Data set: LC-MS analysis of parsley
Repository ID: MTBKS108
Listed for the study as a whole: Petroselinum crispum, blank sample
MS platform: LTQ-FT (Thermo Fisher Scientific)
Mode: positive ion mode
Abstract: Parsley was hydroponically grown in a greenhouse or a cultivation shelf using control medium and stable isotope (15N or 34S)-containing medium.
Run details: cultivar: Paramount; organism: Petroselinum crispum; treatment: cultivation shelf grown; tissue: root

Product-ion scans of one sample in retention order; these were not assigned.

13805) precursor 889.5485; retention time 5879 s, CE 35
<10% at m/z 862.7796.
10-30% at m/z 612.3577, 861.6620, 552.4294.
>30% at m/z 611.2869, 551.4000.

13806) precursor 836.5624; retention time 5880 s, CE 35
<10% at m/z 817.9057, 698.0483, 747.5146.
10-30% at m/z 801.4360, 819.3651.
>30% at m/z 575.5724, 313.3661, 539.4100, 337.3456, 563.3818.

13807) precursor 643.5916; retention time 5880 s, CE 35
10-30% at m/z 569.5073, 260.9705, 607.4291, 356.4099, 385.3715, 372.2761, 547.1324, 468.8052, 251.2047.
>30% at m/z 625.5499.

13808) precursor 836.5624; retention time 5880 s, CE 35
<10% at m/z 576.5630, 819.4284, 540.4013, 465.3049.
10-30% at m/z 801.4899.
>30% at m/z 313.3098, 539.3174, 575.5585, 337.3184, 563.3459.

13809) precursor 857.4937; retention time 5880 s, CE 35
<10% at m/z 393.2812, 839.7092, 409.4324, 627.4619, 729.7602, 774.8638.
10-30% at m/z 825.0368, 619.2855, 601.3722.
>30% at m/z 631.4621.

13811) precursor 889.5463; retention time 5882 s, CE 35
<10% at m/z 862.7402.
10-30% at m/z 612.3337, 861.7197, 552.3615.
>30% at m/z 611.3034, 551.3508.

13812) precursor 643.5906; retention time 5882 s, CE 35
<10% at m/z 418.5045, 514.3352.
10-30% at m/z 626.5175, 335.3948, 594.1829, 581.7149, 597.3016, 583.4798, 381.1208.
>30% at m/z 625.3356.

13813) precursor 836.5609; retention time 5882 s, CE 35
<10% at m/z 593.4897, 465.3572.
10-30% at m/z 819.4613, 576.5447, 540.2967.
>30% at m/z 539.3302, 575.5621, 337.3640, 563.3469, 801.5200.

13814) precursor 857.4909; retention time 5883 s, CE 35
<10% at m/z 619.1225, 807.4543, 714.0896, 565.5534, 671.8146.
10-30% at m/z 601.2153, 577.2258, 825.5345, 838.3589.
>30% at m/z 631.2845.

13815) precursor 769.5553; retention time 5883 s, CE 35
>30% at m/z 711.2429, 482.3667, 533.5647, 510.4487, 516.5112, 623.7491, 507.6553, 709.3882, 750.5490, 631.7657.

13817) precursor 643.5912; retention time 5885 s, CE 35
10-30% at m/z 594.5384, 455.4193, 469.3406, 457.4213, 598.3875, 478.2064, 579.6210, 407.4565.
>30% at m/z 625.0710, 625.9252.

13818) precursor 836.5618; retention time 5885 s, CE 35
<10% at m/z 576.6547, 819.7730, 540.4015, 819.0854.
10-30% at m/z 801.5353.
>30% at m/z 313.3557, 539.3552, 575.5041, 337.2975, 563.3299.

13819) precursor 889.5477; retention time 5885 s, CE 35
<10% at m/z 553.4012.
10-30% at m/z 613.4505, 862.6611, 551.3270, 863.7295.
>30% at m/z 612.3315, 611.3427, 552.3444.

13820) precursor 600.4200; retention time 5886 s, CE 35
10-30% at m/z 365.2021, 444.5059.
>30% at m/z 581.9366, 582.7574, 415.2821, 360.3502, 564.7150, 567.5501, 255.2116, 502.3423.

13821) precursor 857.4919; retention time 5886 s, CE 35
<10% at m/z 839.6754, 619.3235, 697.3033, 838.6032, 756.9179, 553.4926, 763.2751.
10-30% at m/z 601.2070, 577.3257.
>30% at m/z 631.4040.

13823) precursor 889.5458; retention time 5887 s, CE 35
<10% at m/z 553.4135, 863.6693.
10-30% at m/z 551.3867, 862.6858, 613.3470.
>30% at m/z 612.3448, 611.3438, 552.3823.

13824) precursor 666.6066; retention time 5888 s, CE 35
10-30% at m/z 650.3301, 607.4428, 606.2741, 348.4196, 540.1314, 569.5933, 562.3260, 328.2508, 631.2211.
>30% at m/z 649.3555.

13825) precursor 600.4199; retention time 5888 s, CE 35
10-30% at m/z 564.6151, 549.5634, 347.3337, 567.5105, 583.2245, 389.2315, 263.1750.
>30% at m/z 582.4024, 255.2457, 365.2771.

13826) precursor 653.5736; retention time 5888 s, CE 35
<10% at m/z 371.3887, 593.6143, 439.3306.
10-30% at m/z 401.2936, 521.1569, 271.2335, 634.9930, 272.1255.
>30% at m/z 635.5932, 383.3663.

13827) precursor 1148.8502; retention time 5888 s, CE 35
10-30% at m/z 1095.6864, 331.0472.
>30% at m/z 575.5149, 887.8453, 844.8771, 851.5306, 1131.7086, 1032.3827, 1083.0889, 1088.0054.

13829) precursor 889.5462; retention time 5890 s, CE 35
<10% at m/z 550.5154, 583.4689.
10-30% at m/z 610.5850, 861.7087.
>30% at m/z 611.3826, 551.4128.

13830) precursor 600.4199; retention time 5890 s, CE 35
10-30% at m/z 365.2809, 415.3282, 549.4624, 360.3961, 347.3682, 567.5129, 263.1692, 364.3637.
>30% at m/z 582.6112, 564.3299.

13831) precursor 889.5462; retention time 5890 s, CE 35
<10% at m/z 863.7010, 553.4689.
10-30% at m/z 551.3807, 613.3757, 862.6840.
>30% at m/z 612.3626, 611.3524, 552.3528.

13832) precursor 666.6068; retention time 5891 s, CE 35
<10% at m/z 401.2455, 617.3798, 417.3229, 583.6345, 443.3239, 239.1794, 604.7515, 612.5754.
10-30% at m/z 631.5621.
>30% at m/z 649.4944.

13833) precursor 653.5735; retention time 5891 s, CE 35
<10% at m/z 265.2085, 403.2966, 401.0811, 389.2964, 452.9766, 593.4209.
10-30% at m/z 271.1161, 521.2439.
>30% at m/z 635.5716, 383.3754.

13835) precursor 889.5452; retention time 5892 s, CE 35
<10% at m/z 861.1503.
10-30% at m/z 610.5327, 861.7879, 550.5660.
>30% at m/z 611.3844, 551.4653.

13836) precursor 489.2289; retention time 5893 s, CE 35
<10% at m/z 244.9274, 233.0620.
10-30% at m/z 247.0238, 265.0862, 203.1182.
>30% at m/z 383.1760, 293.1632, 229.1078, 369.2457, 471.0193.

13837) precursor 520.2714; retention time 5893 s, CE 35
<10% at m/z 293.1259.
10-30% at m/z 369.2704.
>30% at m/z 489.2424.

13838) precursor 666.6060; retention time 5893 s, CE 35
10-30% at m/z 631.3868, 621.3683, 618.7028, 389.2381, 416.3564, 523.2698, 521.6994, 635.7291, 412.9889.
>30% at m/z 649.6396.

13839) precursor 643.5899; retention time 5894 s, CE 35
10-30% at m/z 270.1818, 603.4356, 362.3786, 536.1050, 499.5351, 615.7509, 472.1694.
>30% at m/z 626.4952, 627.3108, 423.4816.
